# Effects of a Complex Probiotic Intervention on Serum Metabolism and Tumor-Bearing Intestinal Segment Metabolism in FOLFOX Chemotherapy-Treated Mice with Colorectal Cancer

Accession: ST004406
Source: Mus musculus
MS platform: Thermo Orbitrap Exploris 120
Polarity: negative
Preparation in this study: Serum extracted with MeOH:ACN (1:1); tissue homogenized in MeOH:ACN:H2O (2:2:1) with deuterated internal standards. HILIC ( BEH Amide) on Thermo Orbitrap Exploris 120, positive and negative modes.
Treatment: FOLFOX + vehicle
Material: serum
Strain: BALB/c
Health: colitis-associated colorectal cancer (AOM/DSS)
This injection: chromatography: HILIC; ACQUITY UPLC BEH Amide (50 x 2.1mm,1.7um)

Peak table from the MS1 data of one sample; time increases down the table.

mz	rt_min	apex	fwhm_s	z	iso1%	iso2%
537.015	3.32	1.5e6	6	-	-	-
673.025	3.32	1.4e6	7	1	30	-
79.560	3.32	1.3e6	4	-	-	-
100.334	3.32	1.1e6	5	-	-	-
649.006	3.32	8.7e5	7	-	-	-
1086.356	3.32	7.5e5	3	-	-	-
1133.040	3.32	7.2e5	3	-	-	-
115.895	3.32	7.2e5	3	-	-	-
785.011	3.32	6.4e5	4	-	-	-
99.003	3.32	5.9e5	5	-	-	-
82.003	3.32	5.7e5	7	-	-	-
89.891	3.32	5.7e5	3	-	-	-
499.038	3.32	5.5e5	5	-	-	-
117.258	3.32	5.2e5	3	-	-	-
1141.358	3.32	5.1e5	3	-	-	-
1187.705	3.32	5.0e5	3	-	-	-
108.114	3.32	5.0e5	3	-	-	-
715.538	3.32	4.9e5	3	-	-	-
103.558	3.32	4.9e5	3	-	-	-
102.227	3.32	4.8e5	3	-	-	-
112.670	3.32	4.5e5	3	-	-	-
565.046	3.32	4.3e5	3	-	-	-
335.032	3.32	3.8e5	7	-	-	-
114.001	3.32	2.8e5	3	-	-	-
1190.514	3.33	1.9e6	4	-	-	-
82.111	3.33	1.4e6	6	-	-	-
701.020	3.33	9.8e5	5	-	-	-
1070.717	3.33	6.1e5	4	-	-	-
124.001	3.33	5.3e5	6	-	-	-
483.043	3.33	5.2e5	5	-	-	-
85.335	3.33	5.2e5	4	-	-	-
77.555	3.33	4.5e5	5	-	-	-
95.778	3.33	4.5e5	4	-	-	-
86.667	3.33	3.9e5	4	-	-	-
731.010	3.33	3.8e5	5	-	-	-
82.222	3.33	3.5e5	5	-	-	-
1131.971	3.35	1.7e6	5	-	-	-
72.999	3.35	1.5e6	7	-	-	-
968.466	3.35	1.2e6	4	2	67	-
1173.474	3.35	1.0e6	5	2	84	-
567.004	3.35	9.0e5	7	-	-	-
463.011	3.35	3.3e5	8	-	-	-
979.945	3.36	1.5e6	3	-	-	-
886.464	3.36	1.4e6	3	-	-	-
628.475	3.36	1.4e6	8	2	45	-
575.493	3.36	1.2e6	7	-	-	-
1132.473	3.36	1.1e6	3	-	-	-
1091.471	3.36	1.1e6	4	2	140	-
1050.469	3.36	9.6e5	5	-	-	-
291.006	3.36	9.1e5	7	-	-	-
1184.953	3.36	9.0e5	3	-	-	-
942.995	3.36	9.0e5	7	-	-	-
676.991	3.36	8.3e5	7	-	-	-
223.008	3.36	5.2e5	7	-	-	-
140.974	3.36	5.1e5	5	-	-	-
669.476	3.37	2.0e6	4	2	47	-
1020.947	3.37	1.7e6	3	-	-	-
938.944	3.37	1.7e6	3	-	-	-
594.987	3.37	1.7e6	4	-	-	-
635.988	3.37	1.6e6	5	2	40	-
729.972	3.37	1.6e6	4	-	-	-
647.970	3.37	1.5e6	4	-	-	-
1061.948	3.37	1.5e6	3	-	-	-
897.943	3.37	1.5e6	3	1	30	-
927.465	3.37	1.4e6	3	2	111	-
1114.929	3.37	1.3e6	2	1	46	-
533.990	3.37	1.3e6	4	-	-	-
1102.950	3.37	1.3e6	6	-	-	-
845.462	3.37	1.2e6	3	2	108	-
545.971	3.37	1.1e6	5	-	-	-
884.953	3.37	1.1e6	4	-	-	-
1032.927	3.37	1.1e6	3	-	-	-
966.955	3.37	9.5e5	4	-	-	-
770.974	3.37	8.8e5	4	-	-	-
587.474	3.37	8.3e5	7	-	-	-
722.459	3.37	8.2e5	3	-	-	-
811.975	3.37	7.2e5	4	-	-	-
898.444	3.37	7.0e5	3	2	65	-
1048.958	3.37	6.9e5	7	-	-	-
553.985	3.37	6.8e5	8	-	-	-
939.446	3.37	6.6e5	3	-	-	-
1103.453	3.37	6.1e5	3	-	-	-
864.958	3.37	5.3e5	3	-	-	-
595.489	3.37	5.2e5	4	-	-	-
857.444	3.37	5.1e5	3	-	-	-
253.216	3.37	3.4e5	12	-	-	-
553.010	3.37	3.0e5	8	-	-	-
688.971	3.38	1.6e6	3	-	-	-
856.941	3.38	1.4e6	3	-	-	-
950.924	3.38	1.2e6	3	1	33	-
606.969	3.38	1.1e6	4	-	-	-
815.940	3.38	1.1e6	3	-	-	-
763.460	3.38	1.0e6	3	2	58	-
171.027	3.38	9.7e5	9	-	-	-
741.952	3.38	7.6e5	3	2	51	-
389.999	3.38	7.5e5	7	-	-	-
991.926	3.38	7.5e5	3	-	-	-
909.923	3.38	7.4e5	3	-	-	-
681.457	3.38	6.6e5	4	2	82	-
802.950	3.38	6.6e5	4	-	-	-
